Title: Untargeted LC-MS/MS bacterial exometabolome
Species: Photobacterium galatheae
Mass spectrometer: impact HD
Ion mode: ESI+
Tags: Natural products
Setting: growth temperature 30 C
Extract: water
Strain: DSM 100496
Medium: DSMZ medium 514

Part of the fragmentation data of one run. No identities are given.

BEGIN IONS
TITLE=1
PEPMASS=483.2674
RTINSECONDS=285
93.029 5
95.042 4
98.940 11
107.922 4
121.061 4
128.915 6
132.952 7
154.975 14
311.242 100
312.246 19
END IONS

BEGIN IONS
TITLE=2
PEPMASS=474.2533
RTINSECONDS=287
120.925 14
123.043 4
194.976 15
251.022 5
299.242 5
307.095 13
311.243 36
312.250 6
363.166 6
413.194 10
431.210 100
432.217 24
433.223 6
474.253 9
END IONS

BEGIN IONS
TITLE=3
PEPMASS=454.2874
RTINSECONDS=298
95.040 8
172.991 7
275.257 4
282.262 26
313.258 100
314.263 22
END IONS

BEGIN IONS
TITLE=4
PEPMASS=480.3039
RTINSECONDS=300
81.021 8
107.042 5
128.914 5
132.951 5
135.079 9
138.944 7
162.017 5
163.115 5
247.216 7
308.277 12
337.094 8
339.275 100
340.281 40
END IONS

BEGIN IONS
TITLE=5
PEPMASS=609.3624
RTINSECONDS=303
225.097 1
312.140 1
338.188 1
379.222 3
425.233 6
426.237 3
450.266 2
463.214 1
495.292 1
496.272 24
497.277 8
498.277 1
524.267 1
609.363 100
END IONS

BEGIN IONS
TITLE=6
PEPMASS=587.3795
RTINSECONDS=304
86.049 13
120.041 46
157.100 14
185.099 16
244.148 39
259.160 16
262.161 51
272.145 25
290.158 100
291.161 13
403.251 46
404.254 13
446.295 16
474.292 13
END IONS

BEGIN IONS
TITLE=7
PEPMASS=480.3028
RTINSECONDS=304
83.038 3
95.042 3
98.941 5
121.061 6
149.098 3
154.977 5
172.989 6
216.036 4
265.232 4
308.279 13
309.280 4
339.276 100
340.279 22
341.283 4
END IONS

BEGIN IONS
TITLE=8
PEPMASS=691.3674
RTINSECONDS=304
364.148 100
365.154 26
368.181 33
369.184 12
468.275 53
469.283 16
524.269 9
533.230 25
534.235 11
609.363 33
610.366 9
631.346 75
632.346 27
633.350 7
END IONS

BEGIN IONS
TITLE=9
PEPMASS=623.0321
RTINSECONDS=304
289.929 5
331.941 8
349.951 7
351.948 6
393.960 16
413.970 10
415.967 14
455.978 13
475.989 18
477.982 29
540.002 79
541.007 7
558.013 28
623.032 100
END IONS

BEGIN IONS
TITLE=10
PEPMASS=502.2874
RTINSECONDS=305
95.042 6
104.947 8
120.926 14
128.913 10
145.961 5
163.976 6
186.966 7
194.977 11
339.276 39
340.279 17
379.271 6
441.228 17
459.243 100
460.245 25
END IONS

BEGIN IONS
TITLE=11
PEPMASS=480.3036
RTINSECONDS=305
95.043 6
121.061 8
135.082 7
162.016 5
172.992 5
299.045 12
308.279 29
313.259 7
339.142 8
339.278 100
340.279 33
END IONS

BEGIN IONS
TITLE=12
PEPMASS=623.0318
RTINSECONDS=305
289.931 4
331.938 4
353.943 4
393.960 17
413.967 11
415.965 15
455.981 12
475.990 17
477.983 26
478.989 5
540.004 78
541.011 6
558.012 25
623.032 100
END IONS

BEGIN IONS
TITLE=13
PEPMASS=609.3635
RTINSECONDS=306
104.948 1
128.913 2
132.947 2
162.017 2
220.882 1
379.222 5
425.231 4
450.267 2
496.213 1
496.275 21
497.279 8
498.275 2
549.261 2
609.362 100
END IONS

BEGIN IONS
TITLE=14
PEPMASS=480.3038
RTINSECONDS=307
83.037 3
109.059 5
111.075 5
121.063 4
128.915 7
149.097 5
150.943 4
154.981 7
172.992 12
308.279 14
309.281 8
339.276 100
340.280 29
341.283 3
END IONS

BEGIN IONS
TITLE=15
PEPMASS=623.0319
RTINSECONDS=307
331.940 8
351.951 7
353.947 8
393.961 14
413.968 11
415.962 15
455.986 11
475.988 19
477.987 32
540.005 79
541.007 10
558.014 26
559.015 5
623.033 100
END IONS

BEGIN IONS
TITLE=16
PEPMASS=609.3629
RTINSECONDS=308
128.916 5
186.968 3
280.910 3
304.960 3
337.090 6
425.233 5
463.218 5
479.266 3
496.276 13
497.278 6
524.263 6
587.746 3
609.362 100
END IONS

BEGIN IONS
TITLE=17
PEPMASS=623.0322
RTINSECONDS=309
351.950 8
353.941 5
393.961 15
395.960 4
413.966 10
415.965 10
455.983 16
457.974 6
475.988 15
477.984 31
540.003 76
541.010 6
558.014 29
623.031 100
END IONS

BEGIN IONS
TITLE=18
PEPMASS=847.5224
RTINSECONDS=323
455.248 1
499.288 1
734.435 2
735.436 1
847.521 100
END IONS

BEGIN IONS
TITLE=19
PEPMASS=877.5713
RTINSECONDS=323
312.275 6
519.251 4
612.406 5
764.495 6
795.463 5
877.570 100
END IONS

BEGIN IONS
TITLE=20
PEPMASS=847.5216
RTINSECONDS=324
268.982 1
283.226 1
393.266 1
455.242 1
734.446 1
790.541 1
829.514 1
847.521 100
END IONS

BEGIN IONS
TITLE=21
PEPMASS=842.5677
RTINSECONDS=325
228.961 39
245.163 36
310.223 59
393.267 51
433.256 38
480.292 70
498.290 100
499.279 43
516.293 95
789.512 52
807.535 40
808.523 35
825.537 42
826.546 48
END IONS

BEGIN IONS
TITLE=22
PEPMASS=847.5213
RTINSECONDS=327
134.965 1
228.961 2
499.291 1
734.433 1
790.525 2
792.530 1
809.531 2
847.519 100
END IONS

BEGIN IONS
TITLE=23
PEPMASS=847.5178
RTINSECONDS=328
284.236 6
312.239 6
385.202 4
395.276 5
480.274 5
498.290 12
516.302 11
517.305 5
519.257 4
565.354 4
810.553 5
827.557 6
828.561 7
847.521 100
END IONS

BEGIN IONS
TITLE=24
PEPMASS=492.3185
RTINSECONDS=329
128.915 4
175.001 3
186.966 5
215.005 3
251.026 38
252.029 10
307.093 57
308.099 10
363.160 100
364.164 20
365.173 5
419.226 23
420.232 6
475.293 10
END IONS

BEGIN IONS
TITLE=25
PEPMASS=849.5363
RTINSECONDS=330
736.442 1
737.448 1
847.517 3
849.536 100
END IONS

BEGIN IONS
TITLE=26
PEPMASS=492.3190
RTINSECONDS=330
104.951 8
123.041 4
128.915 3
186.969 4
228.962 2
251.025 29
252.032 4
307.095 52
308.099 12
363.160 100
364.164 26
419.227 20
420.233 6
475.294 4
END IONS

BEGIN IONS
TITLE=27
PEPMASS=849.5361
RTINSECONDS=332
285.248 1
517.300 1
690.444 1
693.386 1
736.445 2
831.522 1
847.415 1
847.530 1
849.537 100
END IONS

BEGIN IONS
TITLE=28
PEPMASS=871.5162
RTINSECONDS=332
228.955 5
326.287 14
340.270 5
367.183 6
388.146 8
437.331 12
590.383 7
641.328 14
642.319 7
797.481 100
798.483 43
799.496 11
827.497 38
828.499 11
END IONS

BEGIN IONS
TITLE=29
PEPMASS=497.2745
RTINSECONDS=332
80.899 6
104.949 10
118.930 4
128.914 5
149.101 4
184.862 4
186.967 6
253.030 5
337.086 4
365.168 4
441.211 19
442.212 4
443.215 6
497.275 100
END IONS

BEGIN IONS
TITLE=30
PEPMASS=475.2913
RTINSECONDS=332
104.950 17
147.082 7
172.949 5
186.965 9
251.025 79
252.031 18
307.094 100
308.097 18
325.103 5
363.161 82
364.162 7
419.226 10
473.338 16
475.294 5
END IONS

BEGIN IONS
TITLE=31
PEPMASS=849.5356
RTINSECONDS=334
86.051 1
228.958 1
284.240 1
498.288 2
519.251 1
520.270 1
601.255 1
683.264 1
693.370 1
736.451 2
737.450 1
819.525 1
847.523 3
849.538 100
END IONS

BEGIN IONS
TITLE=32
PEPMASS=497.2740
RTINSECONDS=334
104.950 9
186.969 5
244.929 2
308.097 4
337.090 3
364.161 3
365.165 6
441.210 23
442.218 10
497.274 100
END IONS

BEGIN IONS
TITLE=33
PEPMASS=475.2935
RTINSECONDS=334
104.949 3
147.082 3
174.987 3
228.958 3
251.025 92
252.032 8
307.093 97
308.097 19
309.186 3
363.159 100
364.163 19
365.159 5
419.232 6
473.341 5
END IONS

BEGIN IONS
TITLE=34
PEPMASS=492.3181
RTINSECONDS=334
251.027 27
252.029 4
307.093 61
308.097 14
363.160 100
364.163 24
365.164 2
419.225 28
420.227 7
475.293 3
END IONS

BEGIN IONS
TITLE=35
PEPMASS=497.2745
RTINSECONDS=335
104.951 3
186.967 3
235.026 1
252.024 2
253.030 1
308.099 2
309.109 2
364.164 3
365.166 4
385.145 1
386.147 1
441.212 24
442.212 9
497.275 100
END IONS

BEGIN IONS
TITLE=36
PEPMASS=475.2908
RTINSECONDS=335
104.948 2
147.082 3
251.026 81
252.030 9
269.036 4
307.093 100
308.097 17
363.161 80
364.163 17
365.171 2
419.225 8
420.228 2
473.347 3
END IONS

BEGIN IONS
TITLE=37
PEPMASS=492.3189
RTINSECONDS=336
104.951 2
251.026 34
252.029 6
307.094 63
308.099 11
325.104 2
363.160 100
364.163 23
365.169 3
419.226 24
420.233 5
475.290 6
476.295 2
END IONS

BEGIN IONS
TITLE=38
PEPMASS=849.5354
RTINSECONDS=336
104.950 2
128.916 2
186.969 2
228.960 2
244.929 2
245.166 3
340.176 3
516.299 2
519.259 18
520.262 7
643.262 2
683.279 3
684.275 2
849.538 100
END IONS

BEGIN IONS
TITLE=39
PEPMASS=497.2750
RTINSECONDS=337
104.949 3
137.019 2
186.970 2
253.034 3
307.095 3
308.092 2
309.096 3
364.165 6
365.165 4
421.233 2
441.209 31
442.214 9
443.221 2
497.276 100
END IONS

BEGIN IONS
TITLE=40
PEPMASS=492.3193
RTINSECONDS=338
186.968 2
251.026 28
252.027 3
307.093 56
308.096 10
309.102 2
363.161 100
364.164 23
365.170 3
419.227 17
420.230 5
441.212 2
475.291 4
END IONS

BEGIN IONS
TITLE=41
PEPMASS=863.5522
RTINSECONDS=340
111.037 1
133.046 1
244.931 1
246.164 1
326.260 1
373.214 1
438.256 1
438.757 1
516.299 2
519.260 2
750.458 1
751.470 1
861.537 10
863.551 100
END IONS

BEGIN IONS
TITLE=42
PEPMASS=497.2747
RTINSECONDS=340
104.948 8
128.916 5
186.965 4
365.164 4
441.213 16
442.214 7
497.276 100
END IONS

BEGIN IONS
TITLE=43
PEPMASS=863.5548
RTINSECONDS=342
188.943 1
438.266 1
455.236 1
517.305 1
519.255 1
520.253 1
693.374 1
750.458 1
751.474 1
806.546 1
807.557 1
820.532 1
861.545 2
863.554 100
END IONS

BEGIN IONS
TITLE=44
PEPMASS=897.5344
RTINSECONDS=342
340.310 7
451.347 7
452.353 5
538.384 7
570.326 6
641.325 7
779.469 4
823.495 100
824.497 50
825.513 13
853.513 55
854.509 15
855.500 6
875.537 4
END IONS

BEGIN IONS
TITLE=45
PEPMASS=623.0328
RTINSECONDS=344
228.959 6
289.928 6
331.938 5
351.951 7
393.960 17
413.968 15
415.961 11
455.982 19
475.989 17
477.985 30
540.003 87
541.010 7
558.014 29
623.032 100
END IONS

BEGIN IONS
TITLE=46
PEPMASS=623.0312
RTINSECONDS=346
228.960 9
331.939 11
351.948 8
393.960 14
413.969 11
415.968 11
455.979 17
457.974 7
475.987 18
477.983 42
540.004 83
541.003 10
558.014 29
623.032 100
END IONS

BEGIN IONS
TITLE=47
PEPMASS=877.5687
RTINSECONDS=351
693.381 1
764.480 2
875.549 2
877.569 100
END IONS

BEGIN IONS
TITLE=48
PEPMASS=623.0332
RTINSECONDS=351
228.962 9
331.941 11
351.944 6
353.944 5
393.958 18
413.967 13
415.970 11
455.985 12
475.986 13
477.983 28
540.004 87
541.007 7
558.013 31
623.033 100
END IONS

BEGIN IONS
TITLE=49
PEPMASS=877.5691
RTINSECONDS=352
693.380 1
764.483 1
859.554 1
875.557 1
877.569 100
END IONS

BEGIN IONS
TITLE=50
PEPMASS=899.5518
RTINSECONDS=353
388.149 4
618.423 4
641.323 12
642.333 7
781.481 2
825.512 100
826.516 49
827.522 12
828.519 2
837.510 2
855.527 36
856.530 14
857.530 5
899.549 3
END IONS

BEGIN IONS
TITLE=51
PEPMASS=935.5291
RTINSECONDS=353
175.004 3
228.953 3
388.158 5
641.337 4
825.515 36
826.517 23
827.534 5
855.526 18
856.536 9
877.570 100
878.567 42
879.574 15
END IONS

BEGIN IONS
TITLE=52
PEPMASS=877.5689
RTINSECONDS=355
328.209 1
341.271 1
455.243 1
693.375 1
764.474 1
765.484 1
833.568 1
857.587 1
859.554 1
875.551 1
877.568 100
END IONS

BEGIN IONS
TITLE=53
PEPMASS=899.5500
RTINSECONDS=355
354.320 4
388.150 5
486.213 4
641.332 14
642.335 7
781.495 4
825.512 100
826.517 53
827.525 11
828.544 6
855.525 50
856.526 24
857.523 4
897.591 4
END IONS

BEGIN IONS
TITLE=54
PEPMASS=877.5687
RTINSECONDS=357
86.048 1
302.159 1
338.290 1
366.290 1
367.185 1
480.282 1
498.294 2
499.286 1
516.304 2
536.361 1
764.479 1
874.572 1
875.560 1
877.568 100
END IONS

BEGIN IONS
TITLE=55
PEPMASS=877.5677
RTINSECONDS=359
86.049 9
245.166 15
284.143 13
338.291 22
366.291 16
433.261 18
449.331 21
480.276 16
498.288 36
516.299 30
536.370 9
845.580 21
863.597 10
877.566 100
END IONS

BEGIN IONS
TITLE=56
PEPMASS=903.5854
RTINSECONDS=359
434.260 1
455.244 1
519.259 1
563.295 1
790.489 1
826.513 1
827.525 1
856.531 1
873.001 1
885.566 1
903.584 100
END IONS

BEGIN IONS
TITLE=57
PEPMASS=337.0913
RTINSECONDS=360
104.949 100
122.958 6
172.950 12
175.005 9
186.968 16
254.967 10
337.090 38
END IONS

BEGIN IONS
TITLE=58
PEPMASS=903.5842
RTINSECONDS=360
228.968 1
693.376 1
694.386 1
790.493 1
791.475 1
826.497 1
847.588 1
903.583 100
END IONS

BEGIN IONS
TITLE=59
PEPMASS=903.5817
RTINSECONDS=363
132.950 1
268.976 2
903.585 100
END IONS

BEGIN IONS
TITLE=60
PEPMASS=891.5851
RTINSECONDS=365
104.949 4
112.959 3
128.916 5
228.960 6
268.979 5
519.250 5
746.798 4
889.593 6
891.586 100
END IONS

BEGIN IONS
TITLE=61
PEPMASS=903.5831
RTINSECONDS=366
128.915 5
248.896 5
903.581 100
END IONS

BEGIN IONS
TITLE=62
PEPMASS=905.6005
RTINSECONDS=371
186.971 1
228.960 1
693.379 1
792.531 1
793.538 1
887.593 1
903.577 1
905.603 100
END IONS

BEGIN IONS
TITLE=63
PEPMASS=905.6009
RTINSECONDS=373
455.245 1
792.503 1
793.518 1
905.600 100
END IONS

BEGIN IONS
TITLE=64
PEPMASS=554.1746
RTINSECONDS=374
72.996 17
184.863 16
223.040 88
224.043 17
225.019 41
228.960 19
284.993 51
299.046 81
300.045 19
355.058 100
356.058 42
357.057 15
371.089 19
551.626 30
END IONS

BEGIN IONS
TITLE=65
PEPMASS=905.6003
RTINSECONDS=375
86.051 1
368.939 1
433.256 1
480.287 1
498.286 1
693.388 2
792.514 1
905.600 100
END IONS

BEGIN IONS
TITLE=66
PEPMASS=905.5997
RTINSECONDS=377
187.112 1
215.117 2
395.950 1
498.292 2
499.294 1
516.308 3
792.513 1
873.623 1
891.619 2
905.599 100
END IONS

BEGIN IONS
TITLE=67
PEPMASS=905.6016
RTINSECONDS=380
228.956 8
243.824 6
247.144 6
284.143 6
285.792 7
366.825 7
367.331 7
385.199 6
499.292 7
516.303 10
587.548 6
708.457 6
763.506 7
905.604 100
END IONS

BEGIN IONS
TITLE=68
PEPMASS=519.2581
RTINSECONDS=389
80.900 3
104.951 3
107.924 4
123.037 3
184.860 14
185.860 3
228.957 2
242.824 3
291.106 3
384.761 2
479.273 3
517.385 3
517.489 2
519.256 100
END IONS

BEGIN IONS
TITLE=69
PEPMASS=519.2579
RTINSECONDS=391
179.075 3
184.861 14
186.970 3
197.055 2
228.958 3
379.163 2
517.346 3
517.399 2
517.470 2
519.256 100
END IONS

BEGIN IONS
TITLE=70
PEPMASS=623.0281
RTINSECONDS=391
184.860 22
331.937 10
351.943 10
355.055 7
393.961 18
413.967 13
415.961 13
455.976 11
475.986 12
477.981 28
540.002 74
541.005 11
558.012 27
623.032 100
END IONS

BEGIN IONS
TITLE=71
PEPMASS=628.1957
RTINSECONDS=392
223.039 64
224.039 15
225.018 22
284.993 29
285.992 14
297.067 12
299.045 57
300.045 19
355.059 100
356.060 48
357.057 16
359.016 27
371.090 30
429.084 12
END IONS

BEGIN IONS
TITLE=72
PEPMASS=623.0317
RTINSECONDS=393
184.860 17
223.039 10
299.044 14
355.060 18
359.015 11
393.960 20
413.965 17
455.982 12
475.989 23
477.982 30
540.002 80
541.001 10
558.014 34
623.031 100
END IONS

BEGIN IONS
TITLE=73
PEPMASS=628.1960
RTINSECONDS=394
167.023 13
223.039 59
224.042 10
225.020 39
284.992 35
299.045 54
300.045 19
355.058 100
356.059 35
357.056 22
359.015 36
360.015 10
371.091 25
373.071 12
END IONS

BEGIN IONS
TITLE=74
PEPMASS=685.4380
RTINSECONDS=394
120.926 8
163.976 19
184.858 5
401.200 5
509.449 6
519.258 13
520.260 4
523.470 15
524.478 4
545.450 6
546.456 4
629.414 4
643.433 5
685.437 100
END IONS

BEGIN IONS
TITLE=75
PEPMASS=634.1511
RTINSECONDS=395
184.858 26
225.019 13
225.041 12
286.989 13
300.046 17
301.043 17
329.229 100
330.230 18
356.059 15
357.054 19
358.055 26
359.051 13
373.092 16
634.152 98
END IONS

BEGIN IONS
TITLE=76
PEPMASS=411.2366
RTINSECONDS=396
80.896 3
104.949 16
184.858 15
185.862 4
186.966 3
255.088 3
279.098 3
329.229 100
330.232 16
353.073 3
END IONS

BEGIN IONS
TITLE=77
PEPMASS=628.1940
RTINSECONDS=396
184.861 8
223.040 35
224.040 9
225.019 27
284.992 32
299.045 45
300.048 14
355.058 100
356.059 22
357.055 20
359.018 21
371.092 19
373.083 8
429.081 10
END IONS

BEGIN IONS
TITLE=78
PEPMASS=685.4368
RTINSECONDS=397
120.924 7
163.976 13
401.196 2
509.448 2
519.256 8
520.258 3
523.469 9
524.471 6
545.449 7
546.454 2
629.414 4
643.429 7
644.442 3
685.437 100
END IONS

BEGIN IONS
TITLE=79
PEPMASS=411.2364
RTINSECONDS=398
104.949 35
120.947 8
128.916 7
129.014 5
166.939 5
166.977 10
184.859 24
185.862 9
195.070 4
223.068 5
329.229 100
330.235 18
409.208 9
409.238 6
END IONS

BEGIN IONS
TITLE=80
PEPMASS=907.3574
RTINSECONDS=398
117.051 2
124.048 5
184.862 6
247.146 5
284.792 3
496.327 2
546.632 4
708.462 6
808.315 3
886.378 3
887.402 4
888.388 4
907.356 100
END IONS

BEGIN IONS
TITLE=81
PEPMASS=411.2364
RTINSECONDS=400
97.020 6
104.949 29
128.915 6
181.059 10
184.859 12
186.861 7
186.967 10
188.984 8
219.075 6
259.109 7
301.121 8
329.228 100
330.233 26
409.235 6
END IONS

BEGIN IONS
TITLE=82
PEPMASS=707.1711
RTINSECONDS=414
223.037 16
225.039 7
284.990 11
285.992 7
299.043 10
301.044 11
355.059 11
356.060 8
357.054 17
359.014 11
361.015 11
373.088 7
607.393 9
707.171 100
END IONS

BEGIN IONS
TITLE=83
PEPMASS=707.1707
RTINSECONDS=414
223.042 10
224.041 12
225.032 8
284.992 11
299.047 13
301.042 11
355.056 13
356.059 15
357.055 21
358.057 10
361.015 15
495.261 8
663.455 9
707.170 100
END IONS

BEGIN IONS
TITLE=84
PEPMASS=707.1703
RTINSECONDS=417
184.860 13
223.037 11
284.991 11
299.048 14
355.058 20
357.055 29
358.060 11
360.016 11
361.015 18
495.257 12
551.324 14
607.400 13
663.455 11
707.172 100
END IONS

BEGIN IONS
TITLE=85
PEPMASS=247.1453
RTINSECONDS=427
80.899 20
83.012 6
104.952 13
107.016 7
124.048 100
125.053 8
148.051 32
164.885 5
165.081 13
166.975 6
184.859 13
189.084 9
END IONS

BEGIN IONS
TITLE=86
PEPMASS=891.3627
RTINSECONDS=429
184.858 2
297.106 1
387.028 1
415.137 3
451.171 2
499.203 2
891.361 100
END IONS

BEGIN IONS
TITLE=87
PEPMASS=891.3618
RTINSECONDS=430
184.866 1
230.115 1
371.232 1
415.135 3
416.135 1
469.193 1
871.399 1
891.362 100
END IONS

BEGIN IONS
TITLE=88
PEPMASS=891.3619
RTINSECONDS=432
184.858 4
229.056 2
244.823 4
244.927 3
267.101 3
415.133 8
687.461 2
708.459 4
891.365 100
END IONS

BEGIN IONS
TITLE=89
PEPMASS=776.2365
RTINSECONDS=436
223.039 37
225.022 16
284.989 16
285.988 14
297.068 15
299.046 49
355.057 100
356.056 34
357.054 20
359.015 57
360.018 18
361.013 14
371.091 28
429.079 25
END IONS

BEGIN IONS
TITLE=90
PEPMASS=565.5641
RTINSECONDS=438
184.860 24
186.967 6
281.278 15
282.262 100
283.263 21
299.289 23
300.293 13
309.314 20
310.294 89
311.298 27
327.322 25
328.327 7
563.332 6
565.564 7
END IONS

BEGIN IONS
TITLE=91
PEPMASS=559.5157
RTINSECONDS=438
80.900 4
104.948 9
175.003 6
184.860 22
224.857 3
266.876 3
302.785 4
346.773 6
486.424 4
519.257 6
520.250 3
557.422 7
557.489 9
559.512 100
END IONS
